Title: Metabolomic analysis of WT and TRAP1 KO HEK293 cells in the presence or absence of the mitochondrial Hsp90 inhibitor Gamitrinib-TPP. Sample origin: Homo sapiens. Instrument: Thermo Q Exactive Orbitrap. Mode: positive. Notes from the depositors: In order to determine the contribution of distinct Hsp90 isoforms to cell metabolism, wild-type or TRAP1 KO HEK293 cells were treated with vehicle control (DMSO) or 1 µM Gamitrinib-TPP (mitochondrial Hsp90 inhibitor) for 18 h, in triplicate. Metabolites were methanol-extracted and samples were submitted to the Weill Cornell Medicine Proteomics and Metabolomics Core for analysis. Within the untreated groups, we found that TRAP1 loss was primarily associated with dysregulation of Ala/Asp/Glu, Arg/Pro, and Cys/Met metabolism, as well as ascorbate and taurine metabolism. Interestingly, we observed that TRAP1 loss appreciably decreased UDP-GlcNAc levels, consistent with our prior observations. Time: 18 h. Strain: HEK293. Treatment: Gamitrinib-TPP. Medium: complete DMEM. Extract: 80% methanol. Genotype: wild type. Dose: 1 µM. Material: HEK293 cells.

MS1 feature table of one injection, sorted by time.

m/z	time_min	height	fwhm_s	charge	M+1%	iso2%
127.019	10.57	1.4e5	13	-	-	-
670.044	10.57	1.3e5	11	-	-	-
720.018	10.57	1.3e5	8	-	-	-
386.092	10.57	1.2e5	5	-	-	-
230.044	10.57	1.2e5	12	-	-	-
80.948	10.57	9.2e4	13	-	-	-
400.028	10.57	9.0e4	7	-	-	-
525.044	10.57	9.0e4	6	-	-	-
108.011	10.57	8.6e4	12	-	-	-
648.062	10.57	8.5e4	5	-	-	-
147.093	10.59	2.2e5	6	-	-	-
163.978	10.59	2.1e5	14	-	-	-
550.062	10.59	1.3e5	8	-	-	-
253.032	10.59	1.3e5	8	-	-	-
196.007	10.59	1.2e5	26	-	-	-
79.228	10.59	1.1e5	13	-	-	-
718.058	10.59	1.0e5	12	-	-	-
90.091	10.59	9.3e4	16	-	-	-
181.037	10.59	8.6e4	6	-	-	-
79.006	10.59	8.4e4	12	-	-	-
79.450	10.59	7.7e4	11	-	-	-
79.005	10.59	3.8e4	11	-	-	-
127.021	10.61	2.7e5	12	-	-	-
285.047	10.61	2.6e5	12	-	-	-
795.058	10.61	2.3e5	9	-	-	-
783.080	10.61	2.2e5	11	-	-	-
710.070	10.61	2.1e5	5	-	-	-
198.011	10.61	2.0e5	20	-	-	-
553.059	10.61	1.7e5	13	-	-	-
551.062	10.61	1.6e5	6	-	-	-
287.043	10.61	1.6e5	8	-	-	-
150.000	10.61	1.4e5	13	-	-	-
85.052	10.61	1.4e5	6	-	-	-
716.025	10.61	1.3e5	16	-	-	-
395.047	10.61	1.2e5	11	-	-	-
781.084	10.61	1.1e5	11	-	-	-
785.077	10.63	2.5e5	8	-	-	-
552.059	10.63	2.1e5	8	-	-	-
172.074	10.63	1.9e5	15	-	-	-
787.074	10.63	1.6e5	11	-	-	-
448.050	10.65	2.7e5	12	-	-	-
149.077	10.65	2.6e5	6	-	-	-
391.053	10.65	2.2e5	12	-	-	-
554.057	10.65	2.2e5	8	-	-	-
122.096	10.65	2.1e5	50	-	-	-
393.050	10.65	1.9e5	9	-	-	-
718.022	10.65	1.8e5	6	-	-	-
108.081	10.65	1.4e5	11	-	-	-
116.107	10.65	6.6e4	11	-	-	-
329.005	10.65	6.0e4	9	-	-	-
450.047	10.65	5.0e4	7	-	-	-
85.052	10.67	2.6e5	12	-	-	-
272.091	10.67	2.4e5	7	-	-	-
80.049	10.67	1.9e5	7	-	-	-
442.059	10.67	1.8e5	14	-	-	-
501.053	10.67	1.7e5	14	-	-	-
660.061	10.67	1.6e5	8	-	-	-
566.084	10.67	1.5e5	6	-	-	-
75.031	10.69	2.6e5	13	-	-	-
543.174	10.69	2.3e5	5	-	-	-
815.185	10.69	9.4e4	5	-	-	-
658.063	10.69	7.1e4	13	-	-	-
499.057	10.71	2.2e5	13	-	-	-
451.096	10.71	9.8e4	12	-	-	-
440.142	10.73	1.6e5	6	-	-	-
79.227	10.73	5.2e4	15	-	-	-
463.051	10.75	1.8e5	9	-	-	-
497.058	10.75	1.8e5	7	-	-	-
485.033	10.75	8.0e4	8	-	-	-
332.029	10.75	7.7e4	11	-	-	-
85.028	10.75	6.1e4	22	-	-	-
167.021	10.77	2.4e5	13	-	-	-
214.091	10.77	2.3e5	21	-	-	-
229.118	10.77	2.2e5	7	-	-	-
229.067	10.77	1.7e5	7	-	-	-
148.061	10.77	1.5e5	21	-	-	-
450.169	10.77	7.0e4	8	-	-	-
130.067	10.79	2.6e5	14	-	-	-
147.026	10.79	1.7e5	9	-	-	-
74.023	10.79	1.7e5	8	-	-	-
462.124	10.79	1.6e5	7	-	-	-
477.161	10.79	1.4e5	6	-	-	-
331.092	10.79	8.1e4	7	-	-	-
82.065	10.79	4.6e4	12	-	-	-
506.088	10.81	2.4e5	8	-	-	-
461.183	10.81	1.8e5	7	-	-	-
128.071	10.81	1.8e5	507	-	-	-
331.101	10.81	1.7e5	7	-	-	-
111.055	10.81	1.6e5	18	-	-	-
354.011	10.81	1.5e5	5	-	-	-
147.042	10.81	1.5e5	8	-	-	-
90.091	10.81	1.2e5	8	-	-	-
247.035	10.81	1.0e5	11	-	-	-
375.065	10.83	2.5e5	8	-	-	-
147.114	10.83	2.0e5	7	-	-	-
194.010	10.83	1.3e5	12	-	-	-
505.161	10.85	2.5e5	11	-	-	-
100.076	10.85	2.0e5	18	-	-	-
147.095	10.85	1.6e5	9	-	-	-
307.113	10.87	2.0e5	12	-	-	-
340.111	10.87	1.8e5	11	-	-	-
353.073	10.87	5.8e4	6	-	-	-
232.067	10.87	5.8e4	10	-	-	-
256.081	10.87	4.0e4	6	-	-	-
80.948	10.89	2.3e5	10	-	-	-
230.140	10.89	1.5e5	141	-	-	-
360.092	10.89	1.4e5	8	-	-	-
87.100	10.89	1.3e5	18	-	-	-
316.100	10.89	1.1e5	9	-	-	-
198.087	10.89	1.0e5	6	-	-	-
182.033	10.89	9.5e4	12	-	-	-
322.106	10.89	9.4e4	6	-	-	-
417.050	10.89	5.8e4	6	-	-	-
306.062	10.91	2.6e5	16	-	-	-
248.999	10.91	2.3e5	7	-	-	-
323.093	10.91	1.8e5	5	-	-	-
413.102	10.91	1.8e5	16	-	-	-
225.087	10.91	1.7e5	11	-	-	-
119.090	10.91	1.5e5	13	-	-	-
171.016	10.91	1.3e5	5	-	-	-
87.055	10.91	1.3e5	11	-	-	-
220.064	10.91	1.2e5	6	-	-	-
82.945	10.91	1.1e5	8	-	-	-
250.996	10.91	1.1e5	5	-	-	-
192.998	10.91	9.6e4	6	-	-	-
96.044	10.91	9.2e4	505	-	-	-
190.107	10.91	9.0e4	21	-	-	-
72.081	10.91	8.4e4	12	-	-	-
239.139	10.91	7.8e4	17	-	-	-
306.957	10.91	7.8e4	5	-	-	-
375.151	10.91	7.4e4	10	-	-	-
116.034	10.91	3.2e4	13	-	-	-
86.060	10.92	2.0e5	17	-	-	-
250.051	10.92	1.9e5	8	-	-	-
345.076	10.92	1.3e5	7	-	-	-
127.073	10.92	1.2e5	7	-	-	-
87.044	10.92	9.9e4	12	-	-	-
214.022	10.92	9.6e4	6	-	-	-
96.922	10.92	8.6e4	5	-	-	-
154.016	10.92	8.2e4	6	-	-	-
118.061	10.92	8.1e4	18	-	-	-
105.074	10.92	6.5e4	14	-	-	-
251.049	10.92	6.4e4	10	-	-	-
154.098	10.92	6.0e4	5	-	-	-
112.076	10.92	6.0e4	10	-	-	-
199.056	10.92	5.4e4	11	-	-	-
161.092	10.92	5.1e4	10	-	-	-
244.191	10.92	5.1e4	6	-	-	-
123.092	10.92	4.9e4	8	-	-	-
233.066	10.92	4.9e4	7	-	-	-
234.983	10.92	3.9e4	6	-	-	-
101.060	10.94	1.4e5	11	-	-	-
150.091	10.94	5.9e4	29	-	-	-
329.005	10.94	5.8e4	6	-	-	-
228.196	10.94	5.1e4	31	-	-	-
188.176	10.94	5.0e4	33	-	-	-
135.102	10.94	4.5e4	6	-	-	-
412.106	10.94	3.9e4	7	-	-	-
142.948	10.94	3.8e4	7	-	-	-
117.102	10.94	3.3e4	6	-	-	-
82.052	10.94	2.0e4	7	-	-	-
499.163	10.97	1.1e5	7	-	-	-
521.144	10.97	8.4e4	10	1	45	-
99.055	10.97	8.3e4	41	-	-	-
156.070	10.97	7.7e4	16	-	-	-
328.043	10.97	6.3e4	9	-	-	-
175.119	10.97	5.4e4	28	-	-	-
138.066	10.97	4.7e4	29	-	-	-
169.133	10.97	4.5e4	27	-	-	-
233.113	10.97	3.3e4	21	-	-	-
131.162	10.99	6.7e4	29	-	-	-
94.053	10.99	5.0e4	37	-	-	-
478.108	10.99	4.0e4	16	-	-	-
198.209	10.99	3.6e4	15	-	-	-
140.082	10.99	3.2e4	5	-	-	-
168.077	10.99	3.1e4	9	-	-	-
203.114	10.99	3.0e4	9	-	-	-
141.102	10.99	2.3e4	9	-	-	-
172.133	11.01	8.8e4	46	-	-	-
542.199	11.01	8.2e4	13	-	-	-
354.097	11.01	7.2e4	16	-	-	-
144.066	11.01	5.5e4	34	-	-	-
142.086	11.01	4.9e4	28	-	-	-
146.092	11.01	4.6e4	13	-	-	-
174.087	11.01	4.0e4	21	-	-	-
169.079	11.01	3.9e4	12	-	-	-
129.139	11.01	3.7e4	22	-	-	-
120.056	11.01	3.6e4	27	-	-	-
702.071	11.01	3.1e4	16	-	-	-
156.086	11.01	2.9e4	19	-	-	-
159.169	11.01	2.9e4	23	-	-	-
84.056	11.01	2.5e4	34	-	-	-
127.061	11.01	2.4e4	26	-	-	-
708.080	11.03	1.2e5	16	-	-	-
369.067	11.03	7.4e4	17	-	-	-
411.052	11.03	6.4e4	16	-	-	-
140.002	11.03	4.8e4	28	-	-	-
304.175	11.03	2.6e4	32	-	-	-
252.144	11.03	2.3e4	29	-	-	-
185.092	11.03	2.2e4	9	-	-	-
331.095	11.05	8.4e4	10	-	-	-
333.177	11.05	7.7e4	11	-	-	-
500.162	11.05	6.9e4	12	-	-	-
211.069	11.05	6.3e4	12	-	-	-
994.218	11.05	5.0e4	10	-	-	-
227.102	11.05	5.0e4	13	-	-	-
207.078	11.05	4.2e4	31	-	-	-
259.190	11.05	4.2e4	22	-	-	-
79.990	11.05	4.1e4	22	-	-	-
250.086	11.05	4.1e4	12	-	-	-
124.024	11.05	3.7e4	29	-	-	-
224.088	11.05	3.1e4	32	-	-	-
269.110	11.05	3.1e4	9	-	-	-
73.901	11.05	2.9e4	9	-	-	-
148.097	11.05	2.6e4	18	-	-	-
189.087	11.07	1.5e5	11	-	-	-
73.789	11.07	1.2e5	13	-	-	-
172.060	11.07	1.0e5	11	-	-	-
435.085	11.07	8.6e4	18	-	-	-
285.083	11.07	8.5e4	18	-	-	-
156.071	11.07	6.7e4	15	-	-	-
312.136	11.07	6.5e4	13	-	-	-
77.281	11.07	6.0e4	19	-	-	-
199.039	11.07	5.9e4	29	-	-	-
73.788	11.07	5.2e4	13	-	-	-
294.129	11.07	5.1e4	15	-	-	-
146.081	11.07	4.1e4	27	-	-	-
114.055	11.07	4.0e4	26	-	-	-
972.237	11.07	3.6e4	6	-	-	-
413.049	11.07	3.5e4	10	-	-	-
137.065	11.07	3.1e4	19	-	-	-
186.112	11.07	2.7e4	9	-	-	-
157.133	11.07	2.6e4	9	-	-	-
202.123	11.07	2.6e4	26	-	-	-
162.112	11.07	2.5e4	29	-	-	-
121.069	11.07	2.3e4	27	-	-	-
639.233	11.09	2.3e5	9	1	29	-
309.114	11.09	2.3e5	11	-	-	-
309.110	11.09	2.3e5	21	-	-	-
320.218	11.09	2.2e5	17	1	16	-
266.123	11.09	1.6e5	14	-	-	-
230.186	11.09	1.2e5	13	-	-	-
661.215	11.09	1.2e5	12	1	31	-
309.105	11.09	6.8e4	21	-	-	-
246.079	11.09	5.2e4	16	-	-	-
683.196	11.09	4.8e4	11	1	50	-
166.054	11.09	4.2e4	21	-	-	-
647.219	11.09	3.4e4	5	-	-	-
82.776	11.09	3.4e4	11	-	-	-
108.068	11.09	3.2e4	7	-	-	-
274.274	11.09	2.2e4	31	-	-	-
162.076	11.11	1.2e5	37	-	-	-
320.091	11.11	1.1e5	11	-	-	-
287.121	11.11	8.0e4	13	-	-	-
286.076	11.11	5.0e4	12	-	-	-
363.187	11.11	4.6e4	11	-	-	-
309.100	11.11	4.0e4	5	-	-	-
457.067	11.11	4.0e4	17	-	-	-
409.088	11.11	3.9e4	10	-	-	-
242.284	11.11	2.9e4	17	-	-	-
479.246	11.11	2.4e4	12	-	-	-
228.232	11.11	2.3e4	21	-	-	-
210.087	11.11	2.3e4	9	-	-	-
764.076	11.11	2.0e4	10	-	-	-
247.094	11.11	2.0e4	14	-	-	-
171.138	11.11	1.9e4	9	-	-	-
222.055	11.13	2.6e5	45	1	12	-
342.073	11.13	7.9e4	12	-	-	-
387.106	11.13	5.1e4	11	-	-	-
334.119	11.13	3.5e4	10	-	-	-
141.066	11.13	3.2e4	34	-	-	-
156.066	11.13	2.7e4	22	-	-	-
112.087	11.13	2.4e4	15	-	-	-
236.059	11.13	2.3e4	17	-	-	-
175.108	11.13	2.2e4	13	-	-	-
208.075	11.15	6.7e4	32	-	-	-
316.043	11.15	5.5e4	12	-	-	-
150.076	11.15	4.4e4	14	-	-	-
79.021	11.15	3.7e4	35	-	-	-
136.089	11.15	3.3e4	27	-	-	-
168.123	11.15	3.3e4	26	-	-	-
143.082	11.15	3.2e4	26	-	-	-
178.123	11.15	2.9e4	29	-	-	-
152.082	11.15	2.7e4	28	-	-	-
361.101	11.15	2.7e4	9	-	-	-
174.112	11.15	2.6e4	31	-	-	-
204.134	11.15	2.4e4	11	-	-	-
150.128	11.15	2.2e4	19	-	-	-
513.062	11.15	2.1e4	7	-	-	-
345.127	11.17	6.6e4	12	-	-	-
323.144	11.17	5.3e4	14	-	-	-
238.045	11.17	4.9e4	15	-	-	-
156.102	11.17	4.3e4	14	-	-	-
249.096	11.17	4.2e4	14	-	-	-
480.117	11.17	4.1e4	10	-	-	-
254.069	11.17	3.6e4	20	-	-	-
331.964	11.17	3.6e4	11	-	-	-
144.102	11.17	3.2e4	20	-	-	-
248.160	11.17	2.8e4	16	-	-	-
310.036	11.17	2.7e4	9	-	-	-
248.113	11.17	2.3e4	11	-	-	-
159.065	11.17	2.1e4	31	-	-	-
127.112	11.17	2.1e4	15	-	-	-
329.041	11.17	2.0e4	10	-	-	-
133.086	11.17	2.0e4	16	-	-	-
103.131	11.17	1.9e4	16	-	-	-
185.059	11.17	1.7e4	11	-	-	-
114.087	11.17	1.6e4	10	-	-	-
216.063	11.19	1.9e5	15	-	-	-
147.168	11.19	2.7e4	27	-	-	-
389.178	11.19	2.7e4	11	-	-	-
318.065	11.19	2.1e4	10	-	-	-
225.135	11.19	1.8e4	6	-	-	-
345.097	11.19	1.6e4	10	-	-	-
294.062	11.21	2.7e5	12	-	-	-
88.039	11.21	8.2e4	16	-	-	-
207.972	11.21	6.5e4	11	-	-	-
277.038	11.21	5.2e4	8	-	-	-
393.298	11.21	4.9e4	28	-	-	-
165.988	11.21	4.5e4	10	-	-	-
298.030	11.21	4.0e4	10	-	-	-
156.071	11.21	3.4e4	9	-	-	-
245.042	11.21	2.7e4	16	-	-	-
109.076	11.21	1.8e4	20	-	-	-
104.992	11.23	5.4e4	19	-	-	-
184.027	11.23	4.6e4	8	-	-	-
340.014	11.23	4.4e4	8	-	-	-
366.109	11.23	4.0e4	16	-	-	-
118.050	11.23	3.5e4	14	-	-	-
381.080	11.23	3.5e4	12	-	-	-
519.141	11.23	3.0e4	6	-	-	-
112.051	11.23	2.7e4	20	-	-	-
210.022	11.23	2.4e4	8	-	-	-
473.120	11.23	2.4e4	9	-	-	-
111.067	11.23	2.2e4	21	-	-	-
145.050	11.23	2.2e4	10	-	-	-
188.040	11.23	2.1e4	9	-	-	-
121.086	11.23	1.9e4	18	-	-	-
186.185	11.23	1.7e4	8	-	-	-
310.057	11.25	1.7e5	10	-	-	-
202.071	11.25	1.4e5	17	-	-	-
332.038	11.25	6.8e4	8	-	-	-
312.067	11.25	5.1e4	10	-	-	-
246.156	11.25	4.5e4	19	-	-	-
106.086	11.25	3.8e4	32	-	-	-
393.117	11.25	3.6e4	8	-	-	-
364.047	11.25	3.5e4	10	-	-	-
409.080	11.25	3.4e4	6	-	-	-
241.030	11.25	2.4e4	10	-	-	-
158.118	11.25	2.2e4	25	-	-	-
206.027	11.25	2.1e4	11	-	-	-
125.082	11.25	1.9e4	12	-	-	-
202.107	11.25	1.8e4	14	-	-	-
214.059	11.27	1.5e5	10	-	-	-
280.139	11.27	1.1e5	19	-	-	-
131.118	11.27	1.1e5	39	-	-	-
164.092	11.27	4.2e4	15	-	-	-
360.138	11.27	3.9e4	15	-	-	-
330.129	11.27	3.6e4	14	-	-	-
351.212	11.27	3.2e4	16	-	-	-
338.156	11.27	2.9e4	15	-	-	-
143.031	11.27	2.7e4	10	-	-	-
261.121	11.27	2.4e4	9	-	-	-
146.019	11.27	2.4e4	22	-	-	-
111.092	11.27	2.2e4	33	-	-	-
140.032	11.27	2.0e4	6	-	-	-
149.071	11.27	1.9e4	11	-	-	-
123.100	11.27	1.8e4	17	-	-	-
113.046	11.27	1.6e4	20	-	-	-
216.161	11.27	1.5e4	12	-	-	-
129.054	11.27	1.5e4	11	-	-	-
251.069	11.29	2.1e5	14	-	-	-
139.027	11.29	6.6e4	19	-	-	-
370.052	11.29	5.2e4	9	-	-	-
666.131	11.29	5.1e4	9	-	-	-
589.140	11.29	4.9e4	6	-	-	-
113.071	11.29	4.8e4	17	-	-	-
177.100	11.29	4.6e4	11	-	-	-
390.011	11.29	3.4e4	6	-	-	-
172.097	11.29	2.9e4	23	-	-	-
166.107	11.29	2.6e4	25	-	-	-
471.162	11.29	2.5e4	12	-	-	-
133.097	11.29	2.3e4	16	-	-	-
155.082	11.29	2.2e4	21	-	-	-
169.097	11.29	2.2e4	15	-	-	-
154.050	11.29	1.8e4	14	-	-	-
374.036	11.32	2.0e5	9	-	-	-
183.061	11.32	9.5e4	40	-	-	-
144.138	11.32	4.0e4	22	-	-	-
139.087	11.32	3.7e4	31	-	-	-
361.171	11.32	3.7e4	12	-	-	-
200.103	11.32	3.6e4	14	-	-	-
168.077	11.32	3.1e4	20	-	-	-
151.087	11.32	3.0e4	25	-	-	-
184.045	11.32	2.9e4	19	-	-	-
200.023	11.32	2.8e4	23	-	-	-
638.192	11.32	2.6e4	9	-	-	-
171.138	11.32	2.5e4	8	-	-	-
180.102	11.32	2.4e4	27	-	-	-
149.023	11.32	2.2e4	10	-	-	-
